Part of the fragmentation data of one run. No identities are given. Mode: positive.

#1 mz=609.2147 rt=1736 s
591.386 = 1.000
590.576 = 0.443
563.555 = 0.254
592.510 = 0.207
549.258 = 0.197
564.628 = 0.149
368.315 = 0.108
551.351 = 0.107
286.986 = 0.094
479.249 = 0.090
535.362 = 0.086
267.233 = 0.082
552.467 = 0.080
251.167 = 0.080
545.513 = 0.076
446.273 = 0.076
268.251 = 0.076
184.133 = 0.074
566.949 = 0.073
431.388 = 0.070
521.492 = 0.069
553.246 = 0.068

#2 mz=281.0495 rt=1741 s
263.208 = 1.000
245.212 = 0.169
221.089 = 0.164
235.177 = 0.125
264.212 = 0.105
223.159 = 0.090
253.150 = 0.084
225.128 = 0.062
207.102 = 0.056
239.162 = 0.053
262.207 = 0.043
123.116 = 0.037
193.191 = 0.036
167.105 = 0.035
132.985 = 0.035
113.118 = 0.034
213.143 = 0.029
151.115 = 0.026
251.199 = 0.024
183.051 = 0.024
149.182 = 0.024
165.178 = 0.024

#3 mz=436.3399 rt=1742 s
100.112 = 1.000
149.022 = 0.606
98.984 = 0.160
436.343 = 0.096
167.033 = 0.080
343.002 = 0.054
95.084 = 0.051
113.060 = 0.049
170.978 = 0.048
410.478 = 0.047
214.835 = 0.046
210.951 = 0.044
103.971 = 0.043
179.989 = 0.039
182.125 = 0.038
182.131 = 0.037
222.191 = 0.037
196.131 = 0.036

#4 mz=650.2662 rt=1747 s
632.600 = 1.000
587.618 = 0.621
605.565 = 0.599
631.662 = 0.545
590.457 = 0.445
465.458 = 0.329
591.527 = 0.315
573.607 = 0.310
633.444 = 0.302
519.226 = 0.291
184.189 = 0.285
552.532 = 0.224
586.882 = 0.219
615.630 = 0.203
592.587 = 0.185
574.651 = 0.174
464.687 = 0.165
548.207 = 0.161
588.664 = 0.150
406.348 = 0.148
614.618 = 0.146
641.780 = 0.137

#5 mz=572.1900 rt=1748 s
523.167 = 1.000
554.508 = 0.302
555.498 = 0.238
509.421 = 0.234
375.205 = 0.210
373.218 = 0.158
553.667 = 0.124
522.343 = 0.108
374.285 = 0.101
527.330 = 0.088
371.220 = 0.079
372.215 = 0.064
563.144 = 0.059
409.464 = 0.052
387.373 = 0.047
514.255 = 0.046
491.443 = 0.045
536.675 = 0.042
311.311 = 0.040
316.128 = 0.038
439.384 = 0.038
515.775 = 0.035

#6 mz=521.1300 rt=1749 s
505.140 = 1.000
283.018 = 0.333
281.034 = 0.223
502.434 = 0.170
503.419 = 0.161
282.022 = 0.147
504.483 = 0.096
475.315 = 0.038
476.376 = 0.028
417.064 = 0.024
301.079 = 0.017
299.067 = 0.017
463.407 = 0.015
221.111 = 0.014
415.877 = 0.014
506.178 = 0.014
461.528 = 0.013
367.329 = 0.011
485.658 = 0.011
223.161 = 0.010
458.324 = 0.010

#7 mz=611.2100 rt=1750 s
356.069 = 1.000
355.068 = 0.839
285.009 = 0.338
221.083 = 0.301
149.044 = 0.209
286.009 = 0.201
300.059 = 0.190
299.059 = 0.161
401.985 = 0.136
281.050 = 0.131
239.093 = 0.119
222.084 = 0.118
282.050 = 0.091
416.033 = 0.074
519.117 = 0.072
400.982 = 0.069
419.994 = 0.067
415.031 = 0.058
100.109 = 0.050
411.863 = 0.047
115.914 = 0.045
434.748 = 0.044

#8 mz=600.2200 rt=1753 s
523.119 = 1.000
373.066 = 0.185
375.063 = 0.150
522.165 = 0.126
374.098 = 0.110
582.409 = 0.063
507.114 = 0.060
583.339 = 0.033
539.820 = 0.031
372.055 = 0.030
521.187 = 0.023
537.460 = 0.022
536.745 = 0.021
581.523 = 0.021
359.006 = 0.020
449.160 = 0.019
283.134 = 0.019
555.350 = 0.019
282.080 = 0.018
509.825 = 0.017
524.047 = 0.016
313.313 = 0.016

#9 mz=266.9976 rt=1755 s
249.198 = 1.000
231.270 = 0.231
211.165 = 0.206
169.016 = 0.205
248.226 = 0.108
209.138 = 0.106
207.107 = 0.102
123.138 = 0.095
221.239 = 0.083
191.240 = 0.076
210.181 = 0.075
250.218 = 0.075
155.108 = 0.065
109.115 = 0.053
235.221 = 0.044
165.148 = 0.043
179.219 = 0.038
125.095 = 0.035
193.196 = 0.035
163.111 = 0.031
197.178 = 0.030
185.174 = 0.029

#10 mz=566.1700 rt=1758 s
184.072 = 1.000
104.106 = 0.539
548.405 = 0.086
432.050 = 0.053
406.008 = 0.051
100.112 = 0.046
471.549 = 0.046
216.979 = 0.045
246.969 = 0.045
478.399 = 0.042

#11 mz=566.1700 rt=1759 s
548.387 = 1.000
521.341 = 0.377
372.052 = 0.179
547.524 = 0.156
184.058 = 0.141
299.133 = 0.124
503.264 = 0.107
281.171 = 0.102
468.446 = 0.096
520.728 = 0.077
549.564 = 0.071
522.226 = 0.052
485.372 = 0.050
489.348 = 0.044
371.135 = 0.040
297.173 = 0.036
505.890 = 0.036
507.659 = 0.035
392.227 = 0.035
467.400 = 0.035
552.377 = 0.034
477.124 = 0.032

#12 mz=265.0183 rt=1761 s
247.214 = 1.000
207.052 = 0.140
205.111 = 0.104
246.238 = 0.103
219.224 = 0.100
195.193 = 0.097
248.132 = 0.096
229.285 = 0.074
168.102 = 0.052
125.085 = 0.051
151.139 = 0.046
189.076 = 0.045
137.152 = 0.043
223.146 = 0.041
237.280 = 0.040
224.042 = 0.039
209.173 = 0.038
230.108 = 0.032
221.155 = 0.029
153.033 = 0.029
177.202 = 0.027
167.137 = 0.025

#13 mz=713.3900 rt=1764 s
655.533 = 1.000
695.473 = 0.748
615.576 = 0.599
654.451 = 0.307
667.953 = 0.157
653.487 = 0.151
668.698 = 0.113
496.484 = 0.105
349.339 = 0.094
554.411 = 0.091
637.458 = 0.086
704.542 = 0.085
483.486 = 0.075
572.383 = 0.074
650.390 = 0.073
289.184 = 0.062
510.532 = 0.060
590.608 = 0.058
625.383 = 0.058
395.228 = 0.057
536.679 = 0.056
397.290 = 0.056

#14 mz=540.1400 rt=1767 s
523.264 = 1.000
495.401 = 0.852
522.590 = 0.652
477.500 = 0.401
507.253 = 0.269
521.381 = 0.220
494.704 = 0.167
459.455 = 0.121
479.390 = 0.120
283.055 = 0.086
435.385 = 0.078
480.290 = 0.075
327.181 = 0.074
476.662 = 0.066
340.409 = 0.064
504.281 = 0.063
255.148 = 0.061
284.129 = 0.060
509.450 = 0.057
405.396 = 0.056
355.388 = 0.045
423.390 = 0.045

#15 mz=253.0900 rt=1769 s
235.174 = 1.000
210.976 = 0.672
194.997 = 0.494
217.182 = 0.294
207.158 = 0.173
193.095 = 0.143
197.142 = 0.120
225.203 = 0.086
123.115 = 0.062
177.218 = 0.054
169.135 = 0.044
181.156 = 0.044
236.041 = 0.042
211.820 = 0.041
81.093 = 0.037
138.986 = 0.037
141.138 = 0.033
113.070 = 0.032
199.202 = 0.028
85.097 = 0.027
209.860 = 0.026
165.139 = 0.025

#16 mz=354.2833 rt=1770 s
103.072 = 1.000
175.038 = 0.792
337.224 = 0.370
336.402 = 0.074
309.136 = 0.052
266.934 = 0.050

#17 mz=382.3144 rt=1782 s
103.064 = 1.000
175.094 = 0.512
364.251 = 0.419
337.132 = 0.265
365.289 = 0.104
323.248 = 0.074
319.296 = 0.065
322.309 = 0.055
324.329 = 0.034
242.250 = 0.032
339.778 = 0.032
250.306 = 0.031
308.302 = 0.028
346.364 = 0.025
253.090 = 0.024
246.311 = 0.024
366.087 = 0.023
341.315 = 0.022
338.217 = 0.022
288.210 = 0.021
220.174 = 0.020
183.158 = 0.019

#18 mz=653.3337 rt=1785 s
447.211 = 1.000
391.141 = 0.221
597.339 = 0.148
353.212 = 0.061
447.846 = 0.044
383.228 = 0.041
401.261 = 0.036
369.210 = 0.031
417.213 = 0.030
323.203 = 0.026
623.509 = 0.013
361.095 = 0.012

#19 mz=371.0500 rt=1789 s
328.981 = 1.000
355.057 = 0.905
259.138 = 0.704
241.070 = 0.262
353.189 = 0.245
194.984 = 0.218
129.008 = 0.186
147.013 = 0.167
311.067 = 0.141
295.008 = 0.096
352.289 = 0.053
325.263 = 0.043
161.011 = 0.039
329.884 = 0.038
252.963 = 0.027
326.273 = 0.026
110.988 = 0.026
237.120 = 0.026
203.078 = 0.022
283.075 = 0.022
312.128 = 0.021
287.008 = 0.020

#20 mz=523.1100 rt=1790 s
505.342 = 1.000
504.420 = 0.709
282.973 = 0.323
281.063 = 0.306
477.521 = 0.244
459.470 = 0.200
299.121 = 0.188
223.066 = 0.176
460.435 = 0.147
478.392 = 0.138
506.457 = 0.131
463.454 = 0.117
225.145 = 0.116
282.069 = 0.112
481.080 = 0.093
296.974 = 0.090
301.027 = 0.078
507.235 = 0.072
465.537 = 0.068
487.424 = 0.066
195.010 = 0.066
123.074 = 0.065

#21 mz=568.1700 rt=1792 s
523.431 = 1.000
550.488 = 0.427
505.492 = 0.354
551.452 = 0.193
522.646 = 0.178
481.249 = 0.177
519.149 = 0.176
549.645 = 0.169
371.044 = 0.135
508.067 = 0.082
504.424 = 0.073
427.298 = 0.072
512.153 = 0.069
299.121 = 0.055
533.593 = 0.053
487.484 = 0.053
489.109 = 0.053
387.942 = 0.051
463.207 = 0.047
509.437 = 0.046
184.032 = 0.045
297.135 = 0.042

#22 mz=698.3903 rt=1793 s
653.408 = 1.000
557.458 = 0.784
680.521 = 0.721
600.572 = 0.678
638.392 = 0.223
681.486 = 0.193
635.626 = 0.172
369.236 = 0.171
184.083 = 0.169
295.130 = 0.165
611.335 = 0.144
574.603 = 0.139
221.143 = 0.135
662.651 = 0.131
640.719 = 0.130
450.327 = 0.115
610.434 = 0.100
531.702 = 0.096
503.548 = 0.093
652.407 = 0.093
581.489 = 0.093
563.455 = 0.088

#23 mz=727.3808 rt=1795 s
669.360 = 1.000
654.458 = 0.506
629.614 = 0.428
709.620 = 0.197
607.687 = 0.079
653.621 = 0.058
667.545 = 0.056
685.581 = 0.036
586.576 = 0.029
635.449 = 0.028
681.658 = 0.027
370.207 = 0.026
639.850 = 0.025
609.123 = 0.022
691.670 = 0.022
533.083 = 0.022
611.622 = 0.021
546.466 = 0.021
710.436 = 0.021
682.972 = 0.020
664.607 = 0.018
375.309 = 0.018

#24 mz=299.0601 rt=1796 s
271.075 = 1.000
109.101 = 0.866
249.038 = 0.733
281.188 = 0.680
95.085 = 0.677
280.262 = 0.530
141.994 = 0.481
101.059 = 0.477
143.040 = 0.401
101.918 = 0.369

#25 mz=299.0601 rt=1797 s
281.210 = 1.000
239.175 = 0.287
263.246 = 0.215
199.140 = 0.211
257.191 = 0.185
283.080 = 0.173
253.269 = 0.162
211.195 = 0.125
254.098 = 0.123
271.242 = 0.115
282.170 = 0.110
256.161 = 0.103
181.144 = 0.099
225.250 = 0.096
267.299 = 0.095
255.225 = 0.082
249.058 = 0.076
243.194 = 0.072
265.286 = 0.070
229.121 = 0.065
221.278 = 0.062
236.203 = 0.061

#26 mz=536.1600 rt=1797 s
299.060 = 1.000
281.050 = 0.716
415.034 = 0.567
149.044 = 0.478
359.026 = 0.149
344.974 = 0.129
221.083 = 0.104
223.062 = 0.099
341.016 = 0.097
476.868 = 0.097
167.054 = 0.096
503.104 = 0.083
239.094 = 0.056
417.855 = 0.051
326.962 = 0.039
147.065 = 0.033
297.080 = 0.028
355.068 = 0.019
100.112 = 0.018
225.041 = 0.018
320.915 = 0.013

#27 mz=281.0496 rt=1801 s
263.255 = 1.000
245.244 = 0.198
221.158 = 0.168
235.279 = 0.100
264.274 = 0.081
223.078 = 0.080
207.205 = 0.066
123.158 = 0.060
179.178 = 0.058
155.113 = 0.058
167.113 = 0.049
239.226 = 0.043
246.266 = 0.040
165.166 = 0.037
121.121 = 0.036
137.050 = 0.035
237.253 = 0.035
183.163 = 0.034
138.104 = 0.030
193.157 = 0.029
238.202 = 0.029
169.064 = 0.028

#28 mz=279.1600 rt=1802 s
205.017 = 1.000
261.241 = 0.337
148.954 = 0.228
167.063 = 0.085
243.229 = 0.078
219.183 = 0.048
221.145 = 0.042
223.176 = 0.042
233.248 = 0.041
163.072 = 0.035
262.265 = 0.032
251.198 = 0.032
237.238 = 0.027
191.149 = 0.025
234.126 = 0.025
123.057 = 0.023
238.090 = 0.023
177.103 = 0.023
195.124 = 0.021
151.180 = 0.021
209.173 = 0.021
205.947 = 0.021

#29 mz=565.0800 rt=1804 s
371.035 = 1.000
547.417 = 0.354
546.564 = 0.181
509.228 = 0.138
504.444 = 0.082
548.325 = 0.078
505.323 = 0.061
519.505 = 0.055
253.171 = 0.055
341.313 = 0.042
467.407 = 0.037
477.197 = 0.037
335.251 = 0.037
450.315 = 0.036
435.339 = 0.032
371.902 = 0.031
424.460 = 0.028
507.149 = 0.027
520.537 = 0.026
421.310 = 0.025
535.324 = 0.024
476.375 = 0.022

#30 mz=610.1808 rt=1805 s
285.008 = 1.000
355.068 = 0.960
221.083 = 0.522
149.044 = 0.457
299.060 = 0.399
281.049 = 0.316
400.982 = 0.250
239.093 = 0.245
344.974 = 0.172
418.993 = 0.156
266.997 = 0.115
167.054 = 0.083
415.033 = 0.076
225.042 = 0.073
268.976 = 0.048
184.073 = 0.033
326.964 = 0.032
359.025 = 0.031
283.263 = 0.024
147.065 = 0.024
339.033 = 0.022
100.112 = 0.021

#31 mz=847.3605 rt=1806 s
184.072 = 1.000
577.223 = 0.308
195.035 = 0.211
717.252 = 0.193
595.234 = 0.113
185.075 = 0.110
245.092 = 0.085
847.357 = 0.071
401.207 = 0.054
388.134 = 0.049
137.106 = 0.048
386.067 = 0.046
159.811 = 0.046
108.976 = 0.044
772.668 = 0.043
439.494 = 0.043
183.844 = 0.042
201.861 = 0.040
150.119 = 0.040
216.887 = 0.036

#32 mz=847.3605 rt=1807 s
829.566 = 1.000
577.284 = 0.840
662.645 = 0.836
595.383 = 0.414
184.061 = 0.412
496.325 = 0.361
797.682 = 0.303
653.454 = 0.291
497.275 = 0.287
717.477 = 0.226
828.701 = 0.223
779.750 = 0.220
195.072 = 0.207
594.500 = 0.180
789.659 = 0.169
661.593 = 0.167
815.698 = 0.153
563.290 = 0.149
564.290 = 0.147
747.615 = 0.145
606.696 = 0.137
641.229 = 0.130

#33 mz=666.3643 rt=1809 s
621.307 = 1.000
509.182 = 0.414
565.245 = 0.126
335.175 = 0.096
279.113 = 0.094
453.120 = 0.087
271.204 = 0.072
433.152 = 0.065
223.051 = 0.040
215.142 = 0.031
243.173 = 0.014
213.163 = 0.013

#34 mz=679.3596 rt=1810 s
661.377 = 1.000
606.373 = 0.633
662.584 = 0.214
621.449 = 0.182
605.459 = 0.150
634.574 = 0.140
494.393 = 0.098
619.235 = 0.094
623.351 = 0.088
489.378 = 0.087
493.591 = 0.081
540.492 = 0.080
581.467 = 0.079
616.712 = 0.077
620.389 = 0.073
549.238 = 0.073
491.432 = 0.066
561.462 = 0.065
631.443 = 0.063
591.331 = 0.059
635.522 = 0.058
184.216 = 0.054

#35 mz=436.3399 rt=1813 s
100.112 = 1.000
98.984 = 0.305
149.023 = 0.206
123.079 = 0.069
179.077 = 0.039
99.047 = 0.037
395.758 = 0.037
150.161 = 0.035
97.065 = 0.034
111.043 = 0.031

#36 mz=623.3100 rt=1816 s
623.314 = 1.000
434.156 = 0.509
433.152 = 0.310
435.158 = 0.186
147.116 = 0.097
244.996 = 0.096
378.093 = 0.065
377.090 = 0.063
148.119 = 0.053
321.027 = 0.040
296.112 = 0.033
295.108 = 0.032
239.045 = 0.028
322.031 = 0.024
379.095 = 0.023
223.051 = 0.022
189.163 = 0.022
190.166 = 0.021
246.000 = 0.020
566.249 = 0.019
280.117 = 0.015
279.114 = 0.015

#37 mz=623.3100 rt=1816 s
623.301 = 1.000
434.171 = 0.842
433.197 = 0.510
435.163 = 0.189
566.317 = 0.172
510.223 = 0.138
378.080 = 0.088
567.305 = 0.088
377.080 = 0.087
454.137 = 0.058
352.158 = 0.057
511.224 = 0.053
321.030 = 0.044
295.069 = 0.043
351.180 = 0.043
239.027 = 0.040
509.294 = 0.039
296.113 = 0.036
279.098 = 0.034
322.052 = 0.030
453.127 = 0.029
280.065 = 0.029

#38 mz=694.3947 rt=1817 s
621.456 = 1.000
676.707 = 0.243
551.572 = 0.193
509.512 = 0.118
677.626 = 0.110
622.523 = 0.096
631.687 = 0.095
675.630 = 0.073
184.030 = 0.067
595.539 = 0.054
550.620 = 0.052
533.569 = 0.051
579.743 = 0.049
419.445 = 0.042
552.241 = 0.038
336.275 = 0.038
634.457 = 0.038
606.876 = 0.038
553.453 = 0.037
448.026 = 0.037
659.720 = 0.037
638.408 = 0.036

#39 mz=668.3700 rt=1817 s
623.313 = 1.000
511.188 = 0.311
510.186 = 0.197
434.154 = 0.167
435.157 = 0.157
455.125 = 0.138
223.050 = 0.128
279.113 = 0.124
622.310 = 0.123
454.124 = 0.114
280.116 = 0.094
224.053 = 0.087
272.209 = 0.054
433.149 = 0.053
281.118 = 0.046
225.055 = 0.044
453.117 = 0.040
336.179 = 0.038
271.202 = 0.036
335.175 = 0.035
216.147 = 0.030
273.209 = 0.030

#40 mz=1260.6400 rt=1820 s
950.965 = 1.000
774.812 = 0.338
1084.641 = 0.303
1176.734 = 0.273
1200.353 = 0.198
640.880 = 0.182
565.535 = 0.148
936.211 = 0.118
945.496 = 0.114
1216.819 = 0.101
652.461 = 0.077
1224.427 = 0.056

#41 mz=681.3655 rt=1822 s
622.404 = 1.000
621.410 = 0.315
663.533 = 0.257
496.569 = 0.131
635.569 = 0.116
645.546 = 0.116
625.638 = 0.114
639.427 = 0.097
662.549 = 0.094
500.571 = 0.091
501.598 = 0.089
627.021 = 0.086
664.529 = 0.085
341.422 = 0.070
617.838 = 0.070
623.714 = 0.059
636.703 = 0.046
518.964 = 0.038
565.410 = 0.038
540.584 = 0.037
600.398 = 0.036
591.399 = 0.035

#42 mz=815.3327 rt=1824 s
195.035 = 1.000
184.072 = 0.659
116.967 = 0.403
185.076 = 0.042
509.170 = 0.024
630.551 = 0.023
124.999 = 0.020
134.978 = 0.018
685.219 = 0.017
207.996 = 0.015
743.274 = 0.012
629.555 = 0.012
223.047 = 0.011
104.106 = 0.010

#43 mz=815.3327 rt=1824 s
194.911 = 1.000
630.579 = 0.476
629.555 = 0.375
183.961 = 0.167
797.656 = 0.109
674.524 = 0.095
796.624 = 0.083
634.411 = 0.061
675.526 = 0.040
771.435 = 0.034
635.429 = 0.030
673.566 = 0.029
631.221 = 0.029
628.629 = 0.029
770.801 = 0.028
627.691 = 0.024
184.963 = 0.018
631.858 = 0.017
716.691 = 0.016
643.405 = 0.015
778.524 = 0.013
755.488 = 0.012

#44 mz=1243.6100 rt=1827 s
622.376 = 1.000
623.352 = 0.596
621.336 = 0.429
1095.044 = 0.057
891.568 = 0.055
1123.068 = 0.043
281.135 = 0.041
762.686 = 0.038
929.347 = 0.038
566.406 = 0.030
625.581 = 0.026
1121.379 = 0.020
953.573 = 0.019
1158.573 = 0.014

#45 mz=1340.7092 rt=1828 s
719.487 = 1.000
720.400 = 0.657
1280.975 = 0.147
367.242 = 0.097
1322.346 = 0.082
817.171 = 0.068
704.280 = 0.057
1155.720 = 0.056
714.565 = 0.045
990.450 = 0.039
908.594 = 0.034
627.667 = 0.023
654.660 = 0.023
663.273 = 0.022
1040.410 = 0.019
789.338 = 0.017

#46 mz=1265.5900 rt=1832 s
644.354 = 1.000
645.328 = 0.627
643.351 = 0.601
646.076 = 0.017

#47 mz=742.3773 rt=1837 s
697.377 = 1.000
601.679 = 0.223
724.532 = 0.145
655.392 = 0.128
683.501 = 0.113
684.302 = 0.065
685.213 = 0.059
686.268 = 0.057
644.608 = 0.056
184.059 = 0.055
698.291 = 0.053
682.368 = 0.044
725.558 = 0.042
537.026 = 0.037
660.389 = 0.037
557.623 = 0.029
599.645 = 0.029
524.514 = 0.026
547.621 = 0.023
643.440 = 0.021
723.651 = 0.021
626.402 = 0.019

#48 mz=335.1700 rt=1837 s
279.082 = 1.000
243.116 = 0.424
271.154 = 0.410
222.990 = 0.198
277.185 = 0.088
213.169 = 0.086
281.065 = 0.085
215.058 = 0.078
204.994 = 0.052
193.060 = 0.037
305.101 = 0.033
317.246 = 0.027
283.184 = 0.023
253.221 = 0.022
249.145 = 0.020
197.078 = 0.018
231.163 = 0.017
279.906 = 0.016
269.221 = 0.015
159.054 = 0.013
271.914 = 0.011
243.872 = 0.011

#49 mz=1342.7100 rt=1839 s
722.429 = 1.000
721.367 = 0.568
706.532 = 0.264
1324.586 = 0.225
1239.459 = 0.221
720.382 = 0.195
1244.329 = 0.189
1325.253 = 0.144
705.452 = 0.133
1325.991 = 0.118
612.363 = 0.113
1250.574 = 0.109
684.369 = 0.101
1089.895 = 0.100
1136.459 = 0.094
1054.191 = 0.086
618.325 = 0.082
1268.918 = 0.079
796.552 = 0.077
1091.743 = 0.075
1256.077 = 0.071
471.113 = 0.068

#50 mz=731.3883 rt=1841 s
633.531 = 1.000
184.014 = 0.850
713.486 = 0.667
481.259 = 0.417
671.629 = 0.205
675.464 = 0.187
714.509 = 0.154
546.600 = 0.122
646.413 = 0.120
590.592 = 0.098
674.749 = 0.088
686.346 = 0.079
670.605 = 0.073
634.295 = 0.072
672.868 = 0.062
621.381 = 0.055
449.223 = 0.050
643.601 = 0.049
703.183 = 0.048
599.463 = 0.048
471.111 = 0.048
689.563 = 0.048

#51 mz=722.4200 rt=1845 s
623.353 = 1.000
622.316 = 0.307
704.664 = 0.162
621.370 = 0.142
705.508 = 0.078
184.067 = 0.070
359.243 = 0.046
624.534 = 0.039
703.980 = 0.034
537.460 = 0.031
364.068 = 0.030
662.532 = 0.029
659.717 = 0.027
579.417 = 0.023
677.627 = 0.022
664.478 = 0.020
641.373 = 0.020
498.462 = 0.017
686.418 = 0.017
511.192 = 0.014
389.829 = 0.014
581.512 = 0.014

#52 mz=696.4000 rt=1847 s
621.290 = 1.000
511.405 = 0.510
623.328 = 0.371
678.537 = 0.359
622.423 = 0.292
651.521 = 0.240
598.518 = 0.214
679.431 = 0.201
609.382 = 0.116
677.796 = 0.105
510.469 = 0.093
636.790 = 0.080
553.423 = 0.078
605.447 = 0.071
572.653 = 0.064
650.906 = 0.064
555.525 = 0.061
624.520 = 0.060
661.606 = 0.058
634.660 = 0.058
353.094 = 0.056
183.999 = 0.055

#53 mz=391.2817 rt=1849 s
279.090 = 1.000
148.959 = 0.973
113.071 = 0.328
166.946 = 0.244
260.950 = 0.220
71.101 = 0.121
373.275 = 0.079
328.125 = 0.017
233.184 = 0.015
247.063 = 0.015
279.864 = 0.013
289.167 = 0.013
275.164 = 0.013
374.251 = 0.013
251.107 = 0.013
335.077 = 0.012
355.432 = 0.011

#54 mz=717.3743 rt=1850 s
619.676 = 1.000
699.489 = 0.374
700.518 = 0.125
478.194 = 0.120
576.627 = 0.101
597.635 = 0.099
532.069 = 0.094
698.803 = 0.093
610.316 = 0.081
421.341 = 0.081
671.785 = 0.076
643.621 = 0.074
552.504 = 0.070
433.258 = 0.069
184.051 = 0.068
184.924 = 0.059
473.339 = 0.054
239.170 = 0.051
484.593 = 0.051
661.370 = 0.051
586.379 = 0.047
341.266 = 0.045

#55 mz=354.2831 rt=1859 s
103.046 = 1.000
175.041 = 0.798
337.190 = 0.333
336.379 = 0.102
267.018 = 0.035
309.269 = 0.033
296.251 = 0.020
294.203 = 0.016
335.411 = 0.015

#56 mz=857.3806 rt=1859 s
770.474 = 1.000
184.072 = 0.553
801.421 = 0.298
745.360 = 0.262
369.179 = 0.253
305.979 = 0.219
769.472 = 0.129
486.212 = 0.093
377.434 = 0.073
243.818 = 0.068
503.898 = 0.065
251.920 = 0.059
440.365 = 0.059
273.020 = 0.058
188.859 = 0.057
144.898 = 0.056
526.391 = 0.056
363.136 = 0.055
200.065 = 0.054
111.124 = 0.053
642.460 = 0.050

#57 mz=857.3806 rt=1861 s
801.531 = 1.000
770.573 = 0.929
839.404 = 0.432
672.658 = 0.431
769.644 = 0.327
821.544 = 0.145
807.693 = 0.119
797.628 = 0.103
597.620 = 0.086
708.636 = 0.084
307.007 = 0.068
671.668 = 0.062
306.055 = 0.058
709.570 = 0.058
716.961 = 0.056
745.443 = 0.055
771.227 = 0.052
840.495 = 0.051
794.601 = 0.050
184.004 = 0.048
503.364 = 0.041
812.622 = 0.040

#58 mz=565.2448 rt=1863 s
509.207 = 1.000
335.130 = 0.164
271.192 = 0.103
453.186 = 0.070
371.067 = 0.066
279.059 = 0.051
241.238 = 0.038
215.185 = 0.038
510.133 = 0.025
243.098 = 0.021
547.486 = 0.020
222.975 = 0.018
377.179 = 0.012
159.088 = 0.012
546.787 = 0.011
507.793 = 0.011

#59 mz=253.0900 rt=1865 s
235.176 = 1.000
210.997 = 0.769
195.025 = 0.670
217.151 = 0.271
207.198 = 0.196
193.074 = 0.180
168.941 = 0.098
197.194 = 0.089
235.988 = 0.053
141.096 = 0.053
153.176 = 0.051
225.247 = 0.046
177.101 = 0.045
95.109 = 0.041
137.145 = 0.040
208.081 = 0.036
181.151 = 0.027
211.862 = 0.026
99.970 = 0.024
151.188 = 0.024
125.094 = 0.023
226.163 = 0.022

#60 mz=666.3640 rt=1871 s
621.307 = 1.000
509.182 = 0.396
565.245 = 0.120
335.175 = 0.102
453.120 = 0.091
279.113 = 0.085
271.204 = 0.074
433.151 = 0.053
223.050 = 0.041
215.142 = 0.029
213.162 = 0.014
243.173 = 0.012

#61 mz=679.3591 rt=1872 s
661.611 = 1.000
619.491 = 0.411
660.632 = 0.358
662.726 = 0.339
616.157 = 0.339
547.479 = 0.225
494.462 = 0.220
561.845 = 0.219
549.490 = 0.180
546.199 = 0.143
647.460 = 0.133
580.706 = 0.130
591.499 = 0.130
600.995 = 0.122
617.219 = 0.121
581.753 = 0.119
367.293 = 0.118
184.039 = 0.115
633.491 = 0.108
627.211 = 0.104
565.300 = 0.103
622.208 = 0.096

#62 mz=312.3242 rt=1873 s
294.284 = 1.000
295.233 = 0.461
267.231 = 0.315
276.186 = 0.261
284.302 = 0.180
270.182 = 0.179
280.158 = 0.155
256.218 = 0.122
151.127 = 0.110
254.275 = 0.110
252.118 = 0.107
183.119 = 0.072
277.283 = 0.065
255.196 = 0.065
251.165 = 0.059
168.030 = 0.058
253.098 = 0.056
265.163 = 0.054
169.177 = 0.054
271.035 = 0.053
249.202 = 0.052
180.186 = 0.048

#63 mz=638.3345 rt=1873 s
583.245 = 1.000
527.183 = 0.762
395.088 = 0.396
337.022 = 0.351
526.181 = 0.339
582.242 = 0.300
338.026 = 0.296
394.087 = 0.262
339.026 = 0.260
471.123 = 0.229
393.082 = 0.181
470.123 = 0.118
283.263 = 0.113
311.291 = 0.097
353.184 = 0.093
525.178 = 0.087
239.043 = 0.071
240.045 = 0.068
289.751 = 0.064
531.443 = 0.061
241.205 = 0.060
100.112 = 0.060

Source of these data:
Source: Mus musculus
Acquired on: LTQ Orbitrap Velos
This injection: time: 2 days; material: lung; method: lipidomics LC-MS/MS positive mode, LTQ Orbitrap Velos
Study: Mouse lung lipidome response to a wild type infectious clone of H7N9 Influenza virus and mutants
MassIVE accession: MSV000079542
